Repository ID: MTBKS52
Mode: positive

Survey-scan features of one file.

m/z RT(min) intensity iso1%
147.935 16.68 1.4e1 -
652.669 16.69 5.5e1 -
565.547 16.69 5.4e1 -
371.312 16.69 5.2e1 -
714.688 16.69 2.4e1 -
438.386 16.69 1.6e1 -
644.617 16.70 6.0e1 -
601.536 16.70 3.2e1 -
401.937 16.70 2.4e1 -
504.449 16.70 2.3e1 -
327.250 16.70 1.7e1 -
440.427 16.70 1.6e1 -
617.581 16.71 6.0e1 -
603.547 16.71 5.2e1 -
587.529 16.71 2.9e1 -
697.648 16.71 1.8e1 -
217.106 16.71 1.5e1 -
540.538 16.72 6.1e1 -
628.573 16.72 5.1e1 -
642.594 16.72 4.9e1 -
637.647 16.72 3.8e1 -
506.478 16.72 3.3e1 -
355.283 16.72 2.7e1 -
728.715 16.72 2.5e1 -
651.645 16.73 4.1e1 -
566.896 16.73 3.9e1 -
535.495 16.73 3.5e1 -
718.727 16.73 2.7e1 -
584.507 16.73 2.2e1 -
513.527 16.73 2.2e1 -
537.919 16.73 1.8e1 -
721.584 16.73 1.5e1 -
577.552 16.73 5.3e1 -
651.655 16.73 4.7e1 -
561.505 16.73 4.1e1 -
645.622 16.73 3.3e1 -
149.934 16.73 2.2e1 -
497.494 16.73 2.2e1 -
519.462 16.73 1.9e1 -
466.441 16.73 1.5e1 -
906.821 16.73 1.3e1 -
664.666 16.74 6.0e1 -
549.519 16.74 4.6e1 -
663.663 16.74 3.5e1 -
544.487 16.74 3.3e1 -
675.657 16.74 3.3e1 -
102.127 16.74 1.7e1 -
462.854 16.74 1.4e1 -
666.686 16.75 4.3e1 -
469.929 16.75 3.4e1 -
659.627 16.75 3.3e1 -
575.531 16.76 4.5e1 -
716.688 16.76 3.6e1 -
718.695 16.76 3.3e1 -
570.604 16.76 3.1e1 -
657.614 16.76 2.6e1 -
545.492 16.76 2.4e1 -
326.875 16.76 2.4e1 -
838.833 16.76 1.8e1 -
147.929 16.76 1.5e1 -
105.959 16.76 1.0e1 -
609.603 16.77 6.4e1 -
526.536 16.77 6.3e1 -
672.645 16.77 6.2e1 -
621.617 16.77 5.5e1 -
591.559 16.77 5.3e1 -
702.679 16.77 3.4e1 -
685.644 16.77 2.4e1 -
470.470 16.77 2.3e1 -
565.544 16.78 5.8e1 -
619.601 16.78 5.3e1 -
520.487 16.78 4.7e1 -
770.841 16.78 3.1e1 -
507.458 16.78 2.7e1 -
480.457 16.78 2.3e1 -
401.930 16.78 2.2e1 -
527.547 16.78 2.0e1 -
421.329 16.78 1.8e1 -
170.090 16.78 1.1e1 -
362.929 16.79 6.8e1 -
674.650 16.79 5.7e1 -
508.489 16.79 4.7e1 -
546.505 16.79 4.6e1 -
677.677 16.79 4.1e1 -
706.706 16.79 4.0e1 -
573.502 16.79 4.0e1 -
663.469 16.79 2.5e1 -
740.696 16.79 1.8e1 -
472.481 16.79 1.4e1 -
129.988 16.79 3.5e1 -
147.932 16.79 2.1e1 -
624.638 16.80 6.6e1 -
609.617 16.80 5.9e1 -
537.513 16.80 4.2e1 -
498.898 16.80 4.0e1 -
700.664 16.80 3.7e1 -
399.303 16.80 3.7e1 -
698.648 16.80 3.0e1 -
469.915 16.80 2.9e1 -
714.675 16.80 2.7e1 -
527.425 16.80 1.6e1 -
359.241 16.80 1.5e1 -
569.578 16.81 4.5e1 -
589.545 16.82 5.5e1 -
512.519 16.82 5.4e1 -
628.573 16.82 5.2e1 -
702.691 16.82 4.4e1 -
671.629 16.82 2.9e1 -
514.524 16.82 2.2e1 -
644.613 16.83 6.1e1 -
574.536 16.83 5.9e1 -
549.505 16.83 4.6e1 -
684.642 16.83 4.0e1 -
615.562 16.83 3.9e1 -
544.474 16.83 3.0e1 -
111.021 16.83 2.2e1 -
357.261 16.83 1.5e1 -
758.757 16.83 1.5e1 -
105.954 16.83 1.4e1 -
637.633 16.84 4.5e1 -
583.589 16.84 3.9e1 -
533.479 16.84 3.1e1 -
730.711 16.84 2.9e1 -
505.452 16.84 2.2e1 -
516.458 16.84 1.9e1 -
678.688 16.84 6.2e1 -
572.512 16.84 4.1e1 -
654.676 16.84 2.5e1 -
471.337 16.84 2.2e1 -
593.587 16.85 6.6e1 -
595.590 16.85 6.0e1 -
510.500 16.85 5.3e1 -
511.492 16.85 2.6e1 -
531.378 16.85 2.6e1 -
136.022 16.85 2.1e1 -
534.499 16.86 6.4e1 -
546.493 16.86 5.1e1 -
549.515 16.86 4.5e1 -
566.892 16.86 4.1e1 -
557.474 16.86 2.4e1 -
686.653 16.87 5.2e1 -
498.501 16.87 4.1e1 -
556.579 16.87 3.5e1 55
718.728 16.87 3.0e1 -
509.475 16.87 2.8e1 -
530.844 16.87 1.7e1 -
111.017 16.87 1.4e1 -
678.669 16.88 5.3e1 -
614.564 16.88 5.3e1 -
619.589 16.88 5.1e1 -
547.497 16.88 3.1e1 -
601.550 16.89 5.2e1 -
525.520 16.89 4.4e1 -
569.594 16.89 4.1e1 -
691.660 16.89 3.1e1 -
514.529 16.89 3.0e1 -
484.488 16.89 2.7e1 -
569.455 16.89 2.1e1 -
362.934 16.90 6.5e1 -
609.606 16.90 6.3e1 -
674.657 16.90 6.2e1 -
586.535 16.90 5.8e1 -
607.602 16.90 5.6e1 -
391.289 16.90 4.4e1 -
482.476 16.90 3.1e1 -
537.912 16.90 2.1e1 -
784.770 16.90 1.3e1 -
593.574 16.90 6.3e1 -
635.621 16.90 5.4e1 -
659.618 16.90 3.5e1 -
559.504 16.90 2.7e1 -
326.884 16.90 2.6e1 -
693.699 16.90 2.5e1 -
802.810 16.90 1.9e1 -
669.616 16.90 1.9e1 -
581.581 16.91 5.6e1 -
574.522 16.91 5.5e1 -
546.504 16.91 4.7e1 -
653.671 16.91 3.4e1 -
468.463 16.91 2.1e1 -
750.782 16.91 1.7e1 -
838.847 16.91 1.7e1 -
566.884 16.92 4.8e1 -
129.988 16.92 3.7e1 -
506.475 16.92 3.5e1 -
507.465 16.92 2.8e1 -
641.582 16.92 2.1e1 -
505.456 16.92 1.6e1 -
688.654 16.93 4.7e1 -
583.598 16.93 4.2e1 -
651.659 16.93 4.1e1 -
482.462 16.93 3.1e1 -
721.576 16.93 2.9e1 -
717.698 16.93 2.8e1 -
313.240 16.93 2.7e1 -
688.679 16.94 6.0e1 -
577.544 16.94 5.9e1 -
670.623 16.94 4.6e1 -
716.687 16.94 3.7e1 -
504.451 16.94 2.6e1 -
809.870 16.94 1.9e1 -
719.740 16.94 1.7e1 -
560.515 16.95 6.5e1 -
617.573 16.95 5.0e1 -
589.539 16.95 4.3e1 -
399.308 16.95 4.2e1 -
573.504 16.95 3.7e1 -
571.493 16.95 3.6e1 -
702.848 16.95 3.2e1 -
544.491 16.95 3.1e1 -
708.722 16.95 3.1e1 -
490.437 16.95 2.7e1 -
597.496 16.95 2.0e1 -
644.605 16.95 6.8e1 -
638.648 16.95 5.8e1 -
569.576 16.95 4.3e1 -
535.503 16.95 4.3e1 -
443.333 16.95 4.2e1 -
706.717 16.95 3.7e1 -
712.657 16.95 2.6e1 -
705.690 16.95 2.5e1 -
566.894 16.96 5.3e1 -
469.932 16.96 3.7e1 -
516.459 16.96 2.1e1 -
666.831 16.96 1.5e1 -
359.245 16.96 1.5e1 -
607.589 16.97 6.7e1 -
652.669 16.97 6.5e1 -
595.602 16.97 5.6e1 -
545.481 16.97 2.7e1 -
605.905 16.97 2.7e1 -
505.443 16.97 2.2e1 -
103.958 16.97 2.0e1 -
588.539 16.98 6.6e1 -
547.490 16.98 3.6e1 -
326.878 16.98 3.1e1 -
641.574 16.98 2.0e1 -
1006.740 16.98 1.4e1 -
649.642 16.99 6.3e1 -
689.672 16.99 3.1e1 -
746.752 16.99 2.6e1 -
705.712 16.99 2.4e1 -
686.664 17.00 4.2e1 -
532.476 17.00 4.0e1 -
407.326 17.00 2.8e1 -
557.464 17.01 2.9e1 -
699.657 17.01 2.7e1 -
268.261 17.01 2.6e1 -
634.884 17.01 4.3e1 -
549.520 17.01 4.2e1 -
734.777 17.01 3.6e1 -
600.543 17.02 5.1e1 -
615.558 17.02 4.4e1 -
569.586 17.02 3.7e1 -
716.713 17.02 3.6e1 -
598.640 17.02 2.6e1 -
654.581 17.02 2.5e1 -
585.609 17.02 1.9e1 -
555.562 17.03 4.2e1 -
542.569 17.03 2.8e1 -
478.431 17.03 2.5e1 -
577.545 17.04 6.4e1 -
498.904 17.04 5.1e1 -
706.725 17.04 4.5e1 -
623.629 17.05 5.8e1 -
702.680 17.05 4.8e1 -
599.522 17.05 3.4e1 -
659.629 17.05 3.3e1 -
680.685 17.06 6.2e1 -
597.615 17.06 5.3e1 -
570.590 17.06 5.0e1 -
586.532 17.06 5.0e1 -
730.725 17.06 3.7e1 -
640.562 17.06 3.2e1 -
541.556 17.06 3.1e1 -
514.533 17.06 2.9e1 -
530.842 17.06 2.6e1 -
472.487 17.06 1.7e1 -
136.022 17.06 1.5e1 -
663.654 17.06 5.5e1 -
718.722 17.06 4.9e1 -
518.466 17.06 4.1e1 -
533.479 17.06 4.0e1 -
129.988 17.06 3.6e1 -
492.452 17.06 3.2e1 -
726.690 17.06 3.1e1 -
369.284 17.06 1.5e1 -
607.580 17.07 6.7e1 -
583.600 17.07 4.9e1 -
559.495 17.07 4.2e1 -
411.349 17.07 3.6e1 -
696.622 17.07 3.1e1 -
537.918 17.07 2.8e1 -
516.452 17.07 2.8e1 -
701.644 17.07 2.7e1 -
470.466 17.07 2.5e1 -
102.084 17.07 2.4e1 -
449.376 17.07 1.8e1 -
542.557 17.08 5.9e1 -
600.553 17.08 5.9e1 -
706.709 17.08 5.8e1 -
558.496 17.08 4.8e1 -
572.513 17.08 4.7e1 -
498.501 17.08 4.6e1 -
411.338 17.08 4.2e1 -
523.513 17.08 4.1e1 -
462.864 17.08 1.9e1 -
904.733 17.08 1.0e1 -
672.635 17.09 6.9e1 -
619.590 17.09 6.9e1 -
686.655 17.09 6.3e1 -
659.620 17.09 5.0e1 -
523.498 17.09 4.5e1 -
544.482 17.09 4.3e1 -
639.665 17.09 3.8e1 -
569.462 17.09 2.9e1 -
368.391 17.09 2.7e1 -
722.746 17.09 2.3e1 -
496.482 17.10 6.7e1 -
692.695 17.10 6.6e1 -
656.607 17.10 6.2e1 -
556.574 17.10 4.9e1 -
716.688 17.10 4.9e1 -
482.462 17.10 4.2e1 -
521.494 17.10 3.4e1 -
742.726 17.10 2.9e1 -
543.462 17.10 2.5e1 -
727.693 17.10 2.4e1 -
444.351 17.10 1.7e1 -
635.627 17.11 6.6e1 -
587.527 17.11 5.3e1 -
494.471 17.11 4.8e1 -
613.548 17.11 3.8e1 -
684.647 17.11 3.5e1 -
705.712 17.11 3.5e1 -
530.473 17.11 3.4e1 -
903.773 17.11 1.4e1 -
520.484 17.11 5.9e1 -
661.628 17.11 4.9e1 -
627.554 17.11 4.3e1 -
506.467 17.11 4.2e1 -
694.692 17.11 3.8e1 -
480.450 17.11 3.5e1 -
528.538 17.11 3.5e1 -
401.947 17.11 3.4e1 -
585.509 17.11 3.0e1 -
407.323 17.11 2.5e1 -
938.764 17.11 2.4e1 -
733.747 17.11 1.9e1 -
663.667 17.12 5.5e1 -
629.578 17.12 5.0e1 -
643.593 17.12 4.2e1 -
721.572 17.12 4.1e1 -
422.335 17.12 4.0e1 -
484.484 17.12 3.9e1 -
385.290 17.12 3.0e1 -
491.434 17.12 2.6e1 -
197.974 17.12 2.1e1 -
677.676 17.13 6.0e1 -
706.720 17.13 5.0e1 -
716.702 17.13 4.7e1 -
654.588 17.13 4.5e1 -
547.484 17.13 3.8e1 -
701.673 17.13 3.1e1 -
741.866 17.13 2.6e1 -
655.581 17.13 2.3e1 -
690.692 17.14 6.6e1 -
549.511 17.14 5.5e1 -
670.629 17.14 5.3e1 -
511.501 17.14 3.6e1 -
720.743 17.14 3.5e1 -
544.488 17.14 3.1e1 -
619.437 17.14 2.5e1 -
809.864 17.14 2.2e1 -
745.729 17.14 1.8e1 -
512.513 17.15 6.7e1 -
537.516 17.15 5.7e1 -
572.523 17.15 5.4e1 -
691.676 17.15 3.8e1 -
570.485 17.15 3.1e1 -
595.468 17.15 1.8e1 -
479.444 17.15 1.7e1 -
635.632 17.16 6.9e1 -
600.545 17.16 6.8e1 -
666.684 17.16 6.5e1 -
634.879 17.16 6.5e1 -
680.698 17.16 5.7e1 -
558.504 17.16 5.3e1 -
469.922 17.16 4.5e1 -
545.476 17.16 3.7e1 -
671.613 17.16 3.4e1 -
687.636 17.16 3.4e1 -
504.446 17.16 2.5e1 -
304.976 17.16 2.2e1 -
499.491 17.16 2.1e1 -
531.410 17.17 6.7e1 -
586.525 17.17 5.5e1 -
573.519 17.17 3.9e1 -
728.713 17.17 3.8e1 -
537.925 17.17 2.8e1 -
